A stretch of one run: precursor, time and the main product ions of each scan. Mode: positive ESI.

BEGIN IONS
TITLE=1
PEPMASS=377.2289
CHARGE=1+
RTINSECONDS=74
120.9972 9
277.1212 6
278.8614 13
293.1693 7
316.9391 40
319.1304 22
330.9131 11
337.3040 7
341.2987 9
342.0135 8
349.9706 7
357.3173 6
358.8802 100
359.9188 24
END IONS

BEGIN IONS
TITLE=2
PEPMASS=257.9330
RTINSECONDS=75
88.0053 15
158.0723 9
168.2039 14
169.1030 18
170.0146 8
181.1666 11
188.7943 12
211.2257 19
223.1458 18
226.2509 17
229.1761 11
230.2474 11
239.1485 29
241.1258 100
END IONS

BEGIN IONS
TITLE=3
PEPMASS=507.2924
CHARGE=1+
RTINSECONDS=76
123.0419 75
137.0580 31
173.9509 63
197.0792 56
211.0945 55
240.9383 39
247.2964 29
271.1109 36
285.1310 31
366.9506 29
424.9842 45
440.4521 36
488.9488 100
490.8458 30
END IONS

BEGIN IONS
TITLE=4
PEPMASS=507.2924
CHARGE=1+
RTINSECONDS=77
123.0482 22
137.0610 18
210.8813 21
271.0676 24
321.1404 17
343.1973 18
345.1450 19
419.2169 54
433.2253 24
443.3925 20
447.2377 21
449.0563 16
489.3938 100
490.2677 33
END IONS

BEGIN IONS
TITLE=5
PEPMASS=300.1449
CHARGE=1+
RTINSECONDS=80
97.0342 7
112.9973 12
181.0312 5
196.0641 13
210.1135 11
215.0549 5
223.0645 10
240.0706 16
240.8300 14
258.0558 12
265.1761 6
282.1433 100
283.0955 74
286.1128 18
END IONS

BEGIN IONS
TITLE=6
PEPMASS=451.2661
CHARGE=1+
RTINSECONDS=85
363.2670 16
365.9759 15
367.2267 12
375.2834 10
378.7177 11
388.0557 15
389.4748 11
390.8680 35
391.8960 18
393.0622 15
405.3944 13
433.1363 100
434.1759 28
441.8572 21
END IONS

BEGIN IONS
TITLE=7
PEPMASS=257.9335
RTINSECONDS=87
95.0067 6
104.1031 5
156.2032 5
170.1149 13
196.9587 11
198.1577 6
199.7768 5
211.0524 9
212.2224 15
223.1913 6
225.0050 13
238.8649 31
240.0280 76
240.9669 100
END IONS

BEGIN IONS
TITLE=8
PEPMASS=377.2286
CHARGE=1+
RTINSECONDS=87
93.1169 10
254.1393 12
256.8904 21
260.8622 46
278.8512 100
296.8636 96
316.8177 31
340.8273 21
344.1684 10
364.9351 10
END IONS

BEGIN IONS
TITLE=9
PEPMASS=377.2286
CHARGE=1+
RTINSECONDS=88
122.9990 11
216.9975 10
267.0688 11
279.0083 15
303.2721 12
315.0474 11
317.0034 45
318.0617 11
336.3692 11
341.3022 10
342.3266 14
349.3033 15
358.9575 100
360.1965 18
END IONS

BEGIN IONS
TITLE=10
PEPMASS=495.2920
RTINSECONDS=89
309.0114 26
365.1715 63
367.1413 28
375.0398 44
394.3632 28
410.1159 23
435.2664 52
436.2664 27
437.1542 55
439.3278 94
472.6512 23
476.7709 100
477.4533 70
487.1827 42
END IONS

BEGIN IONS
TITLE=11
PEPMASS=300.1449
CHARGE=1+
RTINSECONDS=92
127.9843 11
150.0602 12
153.1729 10
157.1148 11
212.1081 13
226.9634 20
240.0898 32
240.8548 28
254.1761 15
264.2120 10
265.2906 16
272.2191 14
282.1491 49
283.1531 100
END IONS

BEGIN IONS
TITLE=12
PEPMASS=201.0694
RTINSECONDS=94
88.0966 100
113.0627 17
113.9641 57
142.0097 14
155.0361 18
156.9926 6
157.9709 6
159.0732 52
160.0448 33
173.1336 27
181.8914 10
183.0304 24
END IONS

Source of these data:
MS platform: LTQ Velos ETD
Run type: pooled QC
Method: LC-MS/MS lipidomics positive mode
Study: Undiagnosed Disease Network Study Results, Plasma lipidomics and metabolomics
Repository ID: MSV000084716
